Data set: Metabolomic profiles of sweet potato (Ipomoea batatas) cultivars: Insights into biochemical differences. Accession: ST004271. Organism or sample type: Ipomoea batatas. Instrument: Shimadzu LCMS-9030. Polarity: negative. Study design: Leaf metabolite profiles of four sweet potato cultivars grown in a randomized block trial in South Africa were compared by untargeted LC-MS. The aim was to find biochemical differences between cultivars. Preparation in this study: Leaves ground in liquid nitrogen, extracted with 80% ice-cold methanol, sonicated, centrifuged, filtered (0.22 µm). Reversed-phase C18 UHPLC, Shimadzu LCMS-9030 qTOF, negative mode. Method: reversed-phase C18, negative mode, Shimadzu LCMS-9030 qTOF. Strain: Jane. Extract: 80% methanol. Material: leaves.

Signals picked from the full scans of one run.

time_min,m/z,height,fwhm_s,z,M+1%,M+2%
3.69,622.1578,2.0e3,4,-,-,-
3.69,531.6001,1.4e3,3,-,-,-
3.69,564.1445,1.3e3,6,-,-,-
3.69,307.0808,1.2e3,4,-,-,-
3.69,775.1786,1.2e3,6,-,-,-
3.69,468.1619,1.1e3,7,-,-,-
3.69,369.0829,3.1e3,5,-,-,-
3.69,675.1787,2.9e3,4,-,-,-
3.69,743.1845,2.1e3,5,-,-,-
3.69,618.1841,1.5e3,4,-,-,-
3.69,747.1763,1.4e3,3,-,-,-
3.69,692.1349,1.2e3,5,-,-,-
3.69,719.1445,1.1e3,3,-,-,-
3.69,531.7283,1.1e3,2,-,-,-
3.69,897.2111,4.5e3,10,-,-,-
3.69,735.2157,4.1e3,3,-,-,-
3.69,779.2061,2.3e3,4,1,63,-
3.69,757.1974,2.1e3,3,-,-,-
3.69,353.2002,1.4e3,1,-,-,-
3.69,387.2688,1.3e3,2,-,-,-
3.69,719.2231,1.2e3,3,-,-,-
3.69,647.1398,1.2e3,3,-,-,-
3.69,782.1933,1.1e3,4,-,-,-
3.70,206.0820,2.7e3,4,-,-,-
3.70,365.1820,1.8e3,3,-,-,-
3.70,727.2475,1.4e3,4,-,-,-
3.70,548.1516,1.3e3,5,-,-,-
3.70,387.1206,1.2e3,3,-,-,-
3.70,365.0519,4.3e3,5,1,22,-
3.70,619.1692,2.9e3,3,1,41,-
3.70,896.2017,1.6e3,2,-,-,-
3.70,751.1563,1.5e3,6,-,-,-
3.70,386.1179,1.5e3,4,-,-,-
3.70,956.2192,1.4e3,8,-,-,-
3.70,601.1771,1.4e3,1,-,-,-
3.70,613.1044,1.3e3,2,-,-,-
3.70,383.0988,4.3e3,11,-,-,-
3.70,563.1416,3.7e3,7,-,-,-
3.70,652.1895,3.6e3,5,-,-,-
3.70,679.2078,2.0e3,3,-,-,-
3.70,792.1677,1.8e3,5,-,-,-
3.70,239.0925,1.7e3,3,-,-,-
3.71,676.1464,4.2e3,5,-,-,-
3.71,653.1849,2.3e3,5,-,-,-
3.71,736.2178,2.0e3,3,-,-,-
3.71,509.0893,1.9e3,4,-,-,-
3.71,532.2486,1.5e3,2,-,-,-
3.71,495.1741,1.3e3,3,-,-,-
3.71,557.0953,1.2e3,2,-,-,-
3.71,772.1782,1.2e3,7,-,-,-
3.71,626.1447,1.1e3,4,-,-,-
3.71,657.1906,2.8e3,6,1,44,-
3.71,621.1473,2.0e3,3,-,-,-
3.71,755.1871,1.3e3,7,-,-,-
3.71,701.1400,1.1e3,7,-,-,-
3.72,619.1313,3.8e3,6,1,37,-
3.72,281.1395,3.3e3,3,-,-,-
3.72,901.2344,2.6e3,8,-,-,-
3.72,247.0825,2.1e3,3,-,-,-
3.72,895.1978,1.7e3,9,-,-,-
3.72,720.1571,1.5e3,7,-,-,-
3.72,733.1614,1.4e3,5,-,-,-
3.72,245.0932,4.4e3,3,1,19,-
3.72,998.2168,3.5e3,7,1,61,-
3.72,514.1354,2.6e3,5,-,-,-
3.72,537.1730,1.8e3,3,-,-,-
3.72,977.2036,1.6e3,8,-,-,-
3.72,743.2434,1.4e3,3,-,-,-
3.72,463.1234,1.3e3,5,-,-,-
3.72,756.1908,1.2e3,5,-,-,-
3.72,587.2143,1.2e3,4,-,-,-
3.72,531.2555,3.8e3,6,-,-,-
3.72,791.1638,2.6e3,7,-,-,-
3.72,820.1902,2.6e3,5,-,-,-
3.72,821.1981,2.5e3,3,1,58,-
3.72,563.1781,2.4e3,3,1,42,-
3.72,771.1802,1.7e3,7,-,-,-
3.72,469.1399,1.6e3,6,-,-,-
3.72,411.0397,1.4e3,3,-,-,-
3.72,421.1659,1.4e3,5,-,-,-
3.73,524.1404,2.3e3,3,-,-,-
3.73,587.1049,2.3e3,4,-,-,-
3.73,809.2028,2.2e3,5,-,-,-
3.73,421.1368,2.0e3,3,-,-,-
3.73,928.2245,1.9e3,6,-,-,-
3.73,884.2015,1.5e3,3,-,-,-
3.73,697.1764,1.3e3,2,-,-,-
3.73,505.1001,1.2e3,5,-,-,-
3.73,811.2150,1.1e3,4,-,-,-
3.73,575.1412,3.9e3,5,1,36,-
3.73,375.1316,2.4e3,3,1,36,-
3.73,528.1121,1.4e3,8,-,-,-
3.73,562.1286,1.3e3,9,-,-,-
3.73,579.1713,1.2e3,2,-,-,-
3.73,531.8419,1.1e3,2,-,-,-
3.74,529.1085,3.1e3,5,-,-,-
3.74,691.1340,2.4e3,7,-,-,-
3.74,838.2298,2.3e3,2,-,-,-
3.74,597.0792,2.1e3,4,-,-,-
3.74,649.1666,2.1e3,2,-,-,-
